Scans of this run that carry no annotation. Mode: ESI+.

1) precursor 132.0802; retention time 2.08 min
78.0391 53; 80.0563 119; 89.0366 56; 89.9385 50; 90.0465 98; 91.0544 49; 93.0576 129; 103.0551 143; 104.0580 48; 105.0702 51; 106.0626 53; 107.0687 51; 108.9549 54; 113.9606 56; 115.0527 433; 116.0473 71; 116.0616 78; 117.0565 999; 118.0594 100; 124.9644 50; 130.0655 247; 132.0824 352

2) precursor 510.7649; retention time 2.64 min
84.0813 259; 86.0593 184; 86.0949 447; 104.0534 233; 129.1012 380; 146.0590 286; 159.0919 313; 166.0900 153; 183.1511 343; 186.1232 159; 188.0706 999; 189.0772 353; 205.0974 795; 211.1411 452; 229.1544 341; 299.0941 225; 311.2071 198; 319.0519 210; 336.1473 155; 359.1330 165; 414.1521 155; 475.2580 208

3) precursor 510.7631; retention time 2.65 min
86.0944 135; 120.0783 174; 129.1021 351; 132.0789 133; 136.0764 116; 146.0600 137; 151.0527 91; 166.0864 93; 173.1275 94; 183.1472 190; 188.0720 999; 189.0792 110; 201.1247 94; 205.0982 259; 211.1453 190; 235.0908 109; 244.1125 106; 245.1144 125; 429.2494 95; 457.2450 178; 475.2479 128; 508.2115 150

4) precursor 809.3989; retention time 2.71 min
86.0949 372; 120.0799 310; 183.1456 260; 197.1279 192; 205.0937 234; 211.1419 330; 246.1382 243; 284.1354 180; 300.1895 165; 344.1551 148; 415.2398 484; 416.2330 137; 439.7342 182; 497.2795 184; 547.1969 139; 611.9336 152; 613.3149 141; 642.3536 184; 694.2281 152; 707.3661 160; 750.9227 137; 809.4042 999

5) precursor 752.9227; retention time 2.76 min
86.0931 120; 201.0858 108; 215.1394 807; 227.1018 157; 286.1387 136; 340.1665 207; 344.1820 999; 408.2141 126; 453.2430 428; 454.2452 185; 492.2458 126; 522.2662 108; 540.3265 111; 588.2977 222; 635.3489 275; 636.3287 106; 638.3398 203; 653.3612 288; 654.3761 123; 711.9203 102; 717.3161 118; 750.3747 100

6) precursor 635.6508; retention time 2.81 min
84.0419 126; 86.0958 999; 87.0557 131; 120.0812 246; 155.1202 151; 181.0621 162; 185.1615 114; 228.1342 188; 266.1484 301; 284.1233 657; 285.1254 224; 369.2145 180; 390.2168 323; 390.7218 140; 391.2198 126; 397.2053 257; 399.2414 145; 411.2239 158; 428.2472 123; 492.2557 103; 496.2781 239; 625.3286 164

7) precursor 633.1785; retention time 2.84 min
85.0293 37; 86.0953 25; 143.0034 15; 153.0188 32; 177.0548 14; 197.1258 17; 227.1018 14; 284.1259 14; 301.0709 13; 303.0871 114; 304.0899 18; 325.0721 41; 331.1006 163; 332.1001 32; 359.0456 24; 377.0515 44; 378.0605 15; 395.0694 25; 476.1121 14; 483.1086 72; 484.1101 14; 633.1780 999

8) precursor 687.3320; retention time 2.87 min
86.0977 143; 102.0557 161; 136.0753 115; 212.1100 143; 217.0813 295; 229.1537 999; 230.1149 200; 230.1594 292; 259.0941 91; 303.0881 244; 309.1444 93; 354.1687 98; 440.2503 218; 491.2352 118; 495.2678 104; 499.2241 97; 534.2028 112; 541.2283 91; 647.3028 152; 655.1593 121; 667.1503 220; 685.1705 101

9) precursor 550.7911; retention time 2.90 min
86.0955 294; 133.0591 195; 136.0791 249; 157.0877 152; 169.1318 222; 183.1483 491; 214.0909 131; 215.1422 131; 217.1341 202; 230.1128 999; 231.1097 152; 263.1369 227; 318.1487 251; 319.0561 150; 337.2247 748; 338.2388 165; 361.1943 125; 365.2135 329; 393.1714 159; 475.3206 129; 495.2927 131; 542.7205 125

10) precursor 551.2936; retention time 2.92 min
115.0923 210; 133.0611 243; 155.0875 165; 161.0634 122; 183.1479 179; 184.1589 132; 185.1649 134; 218.1373 134; 230.1131 999; 231.1166 125; 235.1487 224; 273.1607 153; 294.1184 160; 319.0970 130; 330.1707 120; 337.2285 233; 360.1893 203; 365.2214 420; 379.1420 134; 381.6650 160; 390.9471 148; 441.2188 122

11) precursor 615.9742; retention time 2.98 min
86.0954 999; 150.9918 397; 183.1488 357; 189.1303 370; 204.1368 364; 217.1315 344; 225.1225 470; 227.1716 423; 242.1890 384; 303.0744 450; 321.9285 529; 336.8762 344; 340.1935 351; 429.1595 390; 431.2629 516; 431.7137 476; 460.2757 344; 539.3106 351; 552.9006 384; 558.2125 384; 609.9609 410; 615.9720 457

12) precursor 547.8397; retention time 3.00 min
86.0954 687; 87.0984 150; 156.0954 129; 207.1110 129; 211.1427 233; 231.1692 526; 232.1747 204; 254.1554 182; 282.1606 121; 302.6749 182; 313.6943 344; 321.1150 123; 327.6895 416; 328.1910 157; 342.1859 131; 362.7121 252; 376.2179 999; 376.7214 254; 384.2383 121; 414.2419 112; 418.7594 168; 523.7167 117

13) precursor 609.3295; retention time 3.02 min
86.0935 254; 102.0587 270; 155.0824 308; 213.1228 182; 217.1392 332; 229.1503 212; 255.1418 179; 257.1293 174; 284.1268 238; 286.1594 190; 303.0837 999; 357.1809 187; 376.2383 171; 393.2359 198; 397.2068 289; 429.2252 171; 468.1113 187; 492.7633 220; 528.2782 212; 529.2822 276; 534.9777 174; 601.2205 174

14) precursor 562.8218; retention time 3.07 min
84.0429 298; 101.0684 210; 118.0870 293; 120.0794 593; 131.1207 250; 167.1180 213; 171.1498 834; 199.1108 819; 199.1460 370; 214.1374 260; 217.1328 363; 227.1038 368; 229.1159 280; 245.1260 363; 248.1334 175; 300.1507 208; 344.1839 999; 358.2088 230; 381.8899 215; 455.2699 821; 472.2889 498; 555.3159 278

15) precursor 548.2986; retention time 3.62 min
86.0948 479; 120.0828 174; 136.0769 999; 165.0550 182; 182.0813 493; 229.1014 192; 261.1577 117; 270.9225 107; 297.1645 127; 310.9929 125; 339.2082 378; 340.2025 150; 342.1826 303; 347.1559 107; 360.1892 103; 400.2771 117; 410.2326 140; 427.1972 117; 470.2422 162; 529.3185 123; 541.2767 285; 542.2749 138

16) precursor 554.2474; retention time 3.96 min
112.0502 9; 191.0867 12; 248.9217 13; 294.9769 10; 298.1256 12; 318.9783 10; 329.0205 12; 386.6790 10; 395.2546 11; 396.8215 9; 485.2517 15; 497.5211 13; 500.2036 37; 517.2042 9; 518.2269 40; 519.2397 32; 520.2615 18; 536.2380 162; 537.2418 49; 538.2156 18; 538.2761 13; 554.2448 999

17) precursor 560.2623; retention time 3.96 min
200.0734 21; 202.1715 24; 215.0711 27; 229.1627 22; 308.0513 25; 346.2600 26; 359.9105 20; 409.1852 23; 458.2003 26; 462.2737 35; 502.7369 22; 506.2337 46; 507.2532 24; 516.1862 22; 519.2232 23; 536.2333 27; 554.2483 45; 555.2471 36; 557.1898 23; 557.2439 31; 558.0002 28; 560.2614 999

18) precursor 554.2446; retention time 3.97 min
92.0575 10; 148.0042 24; 285.2023 7; 413.2556 8; 416.9792 8; 457.5364 8; 463.7401 9; 466.2433 7; 485.6742 9; 500.2189 22; 503.2719 9; 518.2289 35; 519.2126 8; 520.2211 16; 520.2797 9; 521.1871 9; 522.2398 7; 524.2435 10; 536.2300 70; 537.2448 47; 538.2403 41; 554.2462 999

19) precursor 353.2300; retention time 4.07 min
79.0566 111; 84.9628 91; 107.0857 120; 121.0869 107; 123.0804 111; 150.0993 93; 157.1223 81; 198.1329 97; 211.1457 115; 229.1201 77; 245.0820 83; 247.0922 83; 249.0691 73; 249.9080 83; 253.0813 95; 260.2063 107; 270.1063 77; 287.0906 89; 294.9546 111; 326.1320 85; 327.0964 79; 353.2290 999

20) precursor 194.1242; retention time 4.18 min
84.9366 40; 93.0701 68; 97.9953 75; 98.0618 77; 105.0706 41; 107.0468 343; 108.0509 60; 118.9538 69; 123.0905 55; 132.9420 55; 134.8971 88; 135.0449 999; 136.0474 161; 145.8998 41; 150.9398 51; 154.9354 57; 167.9224 51; 175.0768 75; 178.9113 55; 183.9326 66; 186.8248 74; 190.9556 49

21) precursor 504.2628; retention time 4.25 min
120.0816 38; 139.0778 28; 140.0639 22; 173.9714 23; 177.0536 35; 191.0397 29; 220.9774 23; 223.0113 29; 237.9066 27; 293.0215 26; 319.8061 26; 326.1363 29; 370.8865 25; 389.9100 24; 406.2333 35; 442.2631 54; 460.2798 67; 468.2491 42; 486.2553 170; 487.2722 30; 497.1964 29; 504.2622 999

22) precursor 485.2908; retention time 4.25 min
119.0861 213; 121.0985 145; 189.1254 165; 211.9694 236; 226.9524 142; 227.1451 209; 228.1869 165; 231.9280 149; 256.1816 138; 290.1220 162; 337.0020 240; 337.2607 344; 368.9637 135; 412.2854 999; 413.2542 537; 426.3790 175; 430.2983 155; 431.2834 135; 441.7619 149; 449.3237 138; 470.2535 149; 470.2857 267

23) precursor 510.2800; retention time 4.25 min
218.0550 110; 242.1734 138; 271.0013 99; 284.1133 88; 299.0592 90; 325.0746 88; 327.9619 88; 346.0270 94; 349.2313 90; 359.0800 116; 376.0518 94; 384.0851 107; 388.8600 99; 405.8217 105; 432.3576 110; 435.1167 99; 442.9675 90; 464.2681 96; 469.0002 85; 492.3759 145; 508.2556 112; 510.2760 999

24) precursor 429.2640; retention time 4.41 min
84.9588 152; 99.0467 102; 122.9711 97; 134.9268 82; 175.1474 105; 185.1196 125; 185.1366 100; 194.8792 157; 244.1312 112; 246.1534 87; 276.9554 85; 288.0684 100; 290.1003 92; 297.1154 102; 317.1270 105; 321.0788 120; 335.9178 112; 339.0058 80; 348.9312 117; 387.1455 82; 405.1317 132; 429.2617 999

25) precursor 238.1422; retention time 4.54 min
95.0838 91; 107.0503 127; 109.0625 195; 109.1052 139; 130.9962 91; 135.0777 77; 135.1053 67; 136.1118 298; 136.9179 73; 148.8963 67; 150.9711 77; 152.1080 72; 166.1012 75; 166.9523 58; 172.9477 64; 176.8915 81; 178.1236 999; 187.0712 101; 219.9343 81; 226.0376 64; 234.9676 81; 238.1424 334

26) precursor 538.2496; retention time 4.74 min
105.1133 182; 179.0649 103; 224.8627 106; 277.9179 117; 345.7982 103; 352.9107 103; 355.8004 111; 366.8147 98; 383.8052 109; 385.3853 130; 394.8462 98; 409.2293 141; 417.0144 187; 436.0798 182; 475.2346 122; 505.2329 125; 518.3130 98; 520.2351 125; 521.2477 223; 522.2623 103; 536.2471 103; 538.2518 999

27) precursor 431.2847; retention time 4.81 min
84.9586 487; 91.0522 449; 145.1050 637; 155.0799 449; 195.0509 500; 199.1580 999; 211.1465 874; 215.0562 500; 262.1448 474; 269.9486 911; 274.9358 462; 288.8590 512; 294.8994 699; 336.9275 674; 338.0435 637; 366.0978 649; 367.0812 474; 395.2360 537; 406.9001 587; 412.2534 624; 426.7946 537; 429.2695 462

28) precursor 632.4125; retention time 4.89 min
245.1556 33; 337.2507 48; 355.2635 999; 356.2668 247; 357.2680 39; 373.2742 174; 374.2787 52; 410.2612 24; 428.2629 20; 431.2734 76; 432.2750 30; 447.2417 159; 448.2491 55; 465.2541 241; 466.2542 47; 483.2634 54

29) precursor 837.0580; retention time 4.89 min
355.2635 82; 356.2678 21; 373.2745 110; 374.2782 30; 426.3215 45; 431.2773 999; 432.2811 218; 433.2850 23; 449.2875 62

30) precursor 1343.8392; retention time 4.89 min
431.2763 311; 432.2807 65; 449.2899 22; 839.5641 999; 840.5685 507; 841.5688 158; 842.5688 30

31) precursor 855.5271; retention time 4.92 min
187.1459 43; 276.1395 41; 428.7762 33; 431.2704 42; 432.2795 45; 437.2159 32; 444.0138 36; 447.1805 43; 447.2450 455; 448.1354 47; 448.2362 32; 465.2503 602; 466.2490 137; 469.2481 51; 483.2656 155; 484.2557 34; 484.2806 46; 492.1927 31; 716.7872 31; 735.7081 35; 811.4684 36; 855.5306 999

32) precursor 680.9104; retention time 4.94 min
277.1399 59; 355.2638 999; 356.2676 153; 357.2670 72; 373.2745 380; 374.2744 111; 375.2851 60; 410.2550 90; 428.2719 79; 431.2770 76; 437.2753 69; 447.2241 56; 448.2616 50; 465.2523 88; 466.2494 130; 479.7738 49; 483.2631 97; 589.3560 63; 627.1887 54; 632.4082 85; 634.1198 49; 651.3988 113

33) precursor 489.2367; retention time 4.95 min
80.9480 175; 82.9439 126; 108.0918 124; 162.9178 110; 265.1140 108; 342.8540 153; 356.2647 124; 390.1316 145; 411.2317 137; 418.2199 116; 429.2213 112; 431.2777 514; 432.2781 108; 447.2423 524; 447.7595 151; 448.2451 283; 453.2578 363; 454.2588 161; 456.2511 188; 465.2560 999; 466.2563 200; 483.2589 304

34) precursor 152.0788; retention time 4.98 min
77.0368 451; 80.9440 494; 89.0415 569; 90.9013 505; 97.9912 430; 99.9502 569; 105.0720 311; 113.0855 494; 114.0355 666; 123.0163 419; 124.9918 387; 125.1073 999; 138.0280 430; 138.1163 494; 147.0327 365

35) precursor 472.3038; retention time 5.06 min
175.0060 101; 196.9182 83; 210.9455 103; 218.9428 66; 222.8719 66; 272.9119 76; 280.1674 74; 319.3611 93; 324.7265 73; 337.8114 73; 355.2475 78; 368.9507 79; 397.2702 150; 405.3083 83; 410.7256 66; 413.0377 78; 425.0497 68; 431.2456 261; 449.2574 273; 454.2898 112; 455.2898 152; 472.3054 999

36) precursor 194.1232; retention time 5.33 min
81.0716 51; 84.9371 54; 105.0435 54; 107.0487 859; 110.9365 49; 113.9386 45; 114.9563 59; 115.0072 54; 118.9131 41; 125.9652 57; 135.0444 999; 136.9277 45; 141.1340 47; 142.0175 75; 154.0801 57; 154.9411 45; 163.0136 57; 167.1142 51; 168.8566 75; 170.0666 57; 178.0833 40; 188.9235 114

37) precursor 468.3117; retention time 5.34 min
184.0734 999; 208.9590 75; 231.9099 113; 270.9960 70; 277.0280 79; 294.9227 79; 308.8856 68; 310.9471 68; 315.3159 87; 319.9431 81; 349.8660 83; 370.2783 98; 382.0351 107; 399.7517 77; 409.8169 83; 412.0166 66; 420.9851 98; 422.9338 79; 427.8796 87; 448.1382 109; 452.8233 107; 465.0138 96

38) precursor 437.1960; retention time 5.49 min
93.0703 65; 123.0815 44; 134.1020 41; 137.1357 102; 164.9306 60; 189.9277 50; 229.0488 62; 235.0023 41; 255.0887 43; 259.9513 51; 279.8415 43; 303.1185 66; 304.1352 67; 318.8689 65; 340.2881 47; 351.8972 69; 365.0316 79; 366.8935 42; 367.0118 44; 389.0934 43; 407.1944 71; 437.1959 999

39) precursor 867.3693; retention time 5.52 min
84.0457 33; 184.1078 36; 186.0549 39; 379.3288 46; 395.2345 47; 437.1889 63; 438.1930 51; 441.9977 40; 453.1701 999; 454.1730 244; 455.1604 155; 456.1741 47; 468.2429 39; 472.1754 42; 499.6606 32; 544.8427 42; 593.1331 43; 629.1639 42; 650.9556 36; 678.9727 36; 691.8738 37; 864.7436 39

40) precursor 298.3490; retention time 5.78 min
84.9595 107; 90.9776 64; 92.0818 73; 100.9361 77; 132.9040 79; 160.9209 75; 163.0004 66; 176.9393 116; 178.0605 88; 186.2209 999; 187.2266 167; 200.8526 77; 204.8155 94; 204.8897 92; 206.9257 83; 214.2483 83; 219.0231 83; 220.7921 94; 271.0799 88; 272.9164 75; 277.1115 83; 298.3470 941

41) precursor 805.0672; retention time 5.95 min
357.2792 82; 415.2825 999; 416.2852 214; 417.2899 26; 433.2925 164; 434.2964 34; 608.4177 56; 608.9197 37; 609.4231 20

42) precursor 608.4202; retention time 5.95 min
149.1323 66; 175.1512 46; 201.1618 32; 243.2185 35; 261.1842 36; 263.1958 39; 275.2003 53; 339.2698 48; 357.2793 999; 358.2831 287; 359.2856 48; 394.7627 51; 403.2668 33; 412.2762 104; 413.2441 35; 431.2477 199; 432.2507 38; 449.2596 263; 450.2601 78; 467.2676 168; 468.2731 37; 608.4202 28

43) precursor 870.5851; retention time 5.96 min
155.0123 54; 198.0505 29; 216.0594 54; 263.2412 53; 306.2785 53; 337.2754 999; 338.2791 237; 339.2836 37; 417.2443 51; 437.2708 30; 458.7189 38; 460.2825 187; 461.2850 104; 473.2355 39; 474.2369 71; 475.2408 117; 476.2368 40; 478.2928 674; 479.2978 109; 480.2961 32; 627.4110 29; 676.3803 29

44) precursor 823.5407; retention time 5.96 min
309.1776 48; 329.2739 46; 357.2826 80; 411.2173 59; 414.1723 45; 429.2042 52; 429.2345 78; 431.2747 237; 432.2509 102; 435.2966 56; 437.1975 110; 448.2314 45; 449.2601 86; 467.2691 82; 606.4717 56; 627.4023 60; 627.8867 100; 628.3947 78; 692.6406 53; 818.8221 48; 821.5473 66; 823.5346 999

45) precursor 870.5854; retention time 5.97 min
80.9501 39; 216.0629 85; 263.2392 66; 337.2734 999; 338.2793 179; 339.2776 36; 357.2815 50; 358.2836 42; 417.2349 80; 436.2754 35; 437.2601 44; 438.2644 38; 460.2856 280; 461.2885 87; 474.2388 36; 475.2450 111; 476.2413 55; 476.2980 65; 478.2926 682; 479.2902 189; 480.3077 52; 636.8945 36

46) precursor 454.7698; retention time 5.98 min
81.0698 35; 95.0853 36; 134.9440 42; 141.0946 36; 147.1147 69; 175.1515 53; 181.0856 34; 189.1666 40; 193.1261 35; 215.1804 39; 276.1266 38; 337.2030 36; 357.2807 412; 358.2859 207; 359.2809 52; 413.2323 37; 415.2834 999; 416.2868 230; 417.2889 76; 433.2894 187; 434.2885 103; 449.2587 55

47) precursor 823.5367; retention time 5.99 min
155.0835 83; 184.0776 183; 395.1613 92; 414.2447 83; 415.2843 123; 429.2104 111; 431.2490 207; 432.2617 192; 437.1851 117; 449.2550 563; 467.2637 390; 469.2764 94; 494.7953 133; 505.2591 85; 545.8304 104; 559.9302 106; 563.2023 135; 601.3606 92; 618.4007 98; 627.8927 217; 693.8741 102; 823.5336 999

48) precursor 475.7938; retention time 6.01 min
80.9460 309; 104.1067 585; 184.0722 477; 185.0774 145; 240.0322 133; 240.1009 157; 249.1519 177; 280.1492 999; 289.1533 435; 306.2809 148; 319.1930 309; 337.2045 249; 337.2744 416; 413.2367 350; 415.2802 252; 416.2932 213; 431.2417 639; 437.2723 135; 449.2611 633; 467.2608 278; 473.1964 521; 473.2373 216

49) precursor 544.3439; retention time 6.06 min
86.0953 77; 97.0917 57; 104.1052 420; 105.1058 66; 114.9655 51; 146.9843 196; 178.8495 45; 184.0750 497; 186.0789 44; 191.1907 67; 216.8727 43; 272.9958 42; 336.0420 43; 337.2738 56; 338.2859 53; 359.8398 66; 439.2109 52; 440.1622 42; 475.0078 42; 483.2479 999; 484.2516 497; 542.3350 46

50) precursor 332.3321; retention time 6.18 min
81.0707 90; 84.9658 140; 91.0540 999; 92.0609 173; 172.9998 79; 174.9015 94; 178.9684 77; 184.0701 142; 184.1254 106; 188.0199 81; 194.0009 88; 195.0507 104; 202.8579 115; 240.2689 937; 241.2694 156; 242.2817 102; 262.8698 85; 270.8157 75; 277.1877 77; 289.1320 119; 313.3162 69; 332.3330 993

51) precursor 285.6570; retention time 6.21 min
90.9747 429; 95.0834 316; 99.9850 298; 104.1071 412; 121.0785 456; 144.1040 403; 154.9989 421; 159.0462 473; 171.8558 298; 179.1082 342; 180.9613 316; 184.0742 578; 184.8870 193; 190.0390 456; 210.9741 386; 214.8524 359; 226.0259 280; 240.0423 587; 243.1360 999; 256.8580 482; 261.1449 359; 283.2747 403

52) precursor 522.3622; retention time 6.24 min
86.0946 127; 104.1067 59; 125.0006 100; 184.0739 999; 185.0781 66; 187.0270 23; 191.1816 22; 258.0170 20; 339.2821 34; 347.3344 26; 437.2173 23; 460.2537 44; 479.7228 22; 520.3432 42

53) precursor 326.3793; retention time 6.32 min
98.9612 36; 123.0097 34; 123.0466 39; 124.0177 45; 141.0203 36; 154.9684 28; 155.0778 39; 179.0856 33; 186.2228 593; 187.2244 55; 201.0117 27; 213.1628 22; 220.1010 42; 227.9412 42; 260.1228 56; 266.9141 37; 281.1614 31; 283.3178 47; 284.3008 35; 286.1355 41; 310.3107 41; 326.3805 999

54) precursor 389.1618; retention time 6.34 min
91.0523 294; 167.0894 100; 211.0212 385; 212.0231 166; 229.0361 718; 230.0373 147; 233.7914 75; 247.0455 999; 248.0535 215; 255.7801 92; 269.0439 160; 287.0508 296; 288.0553 173; 289.0557 75; 291.1135 70; 297.8517 87; 305.0616 189; 306.0775 87; 323.0725 275; 324.0774 158; 343.2234 70; 368.2734 87

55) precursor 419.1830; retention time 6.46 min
81.0670 69; 86.0954 58; 129.1014 70; 146.9866 211; 161.0026 66; 178.9120 93; 184.0193 46; 184.8905 51; 221.0586 54; 241.0313 74; 285.1216 64; 294.7905 32; 305.0807 51; 321.1448 122; 390.2159 54; 416.2357 40; 419.1825 999

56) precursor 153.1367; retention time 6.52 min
82.0646 70; 94.9004 36; 96.0786 39; 97.0753 36; 124.0750 34; 125.1073 115; 153.1384 999

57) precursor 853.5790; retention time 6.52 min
184.0277 70; 251.0194 95; 269.8660 78; 279.1173 78; 307.9833 91; 371.9722 149; 431.8597 68; 431.9718 78; 434.2160 72; 505.0194 68; 523.3300 70; 527.1005 72; 555.3166 80; 648.6455 68; 670.6185 101; 680.3714 120; 725.5234 74; 775.8815 95; 777.2505 72; 792.6611 126; 837.3995 76; 853.5834 999

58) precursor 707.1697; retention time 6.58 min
86.0962 43; 133.9260 34; 174.9765 36; 184.0735 999; 184.8887 67; 185.0814 85; 186.0623 31; 197.0646 36; 202.9622 37; 205.0518 44; 237.0361 32; 242.8515 31; 248.9816 33; 261.0247 33; 264.8365 35; 346.2425 51; 354.8506 51; 356.0747 66; 365.1991 37; 662.2019 32; 669.0383 47; 707.1662 353

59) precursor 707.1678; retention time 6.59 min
104.9981 36; 115.9626 57; 116.9731 38; 125.0219 38; 128.9563 39; 138.0523 41; 167.0583 38; 168.1094 62; 168.9580 39; 184.0735 999; 185.0782 103; 210.0368 41; 221.1184 43; 226.9469 33; 296.9751 38; 320.2399 51; 360.2272 35; 512.3345 36; 531.2178 35; 671.4574 36; 703.4185 33; 707.1667 455

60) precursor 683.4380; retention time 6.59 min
90.9762 82; 111.0806 82; 115.9618 74; 213.0894 95; 223.0625 151; 225.0413 103; 252.0903 69; 262.1889 88; 286.0010 107; 341.0078 95; 349.9291 78; 366.1790 82; 421.3304 76; 435.7182 90; 438.2101 69; 474.2906 97; 488.2811 74; 547.3447 97; 569.3638 72; 639.1029 76; 674.5012 92; 683.4307 999

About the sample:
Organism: Mobiluncus mulieris
MS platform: maXis
Study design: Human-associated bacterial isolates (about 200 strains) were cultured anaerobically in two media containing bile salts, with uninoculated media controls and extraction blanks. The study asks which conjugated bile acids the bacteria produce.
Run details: material: bacterial culture; method: polar C18 reverse phase, positive ESI, maXis Q-ToF; medium: fecal culture medium with bile salts; strain: Mobiluncus mulieris UPII 28_I; extract: methanol; time: 72 h anaerobic incubation
Data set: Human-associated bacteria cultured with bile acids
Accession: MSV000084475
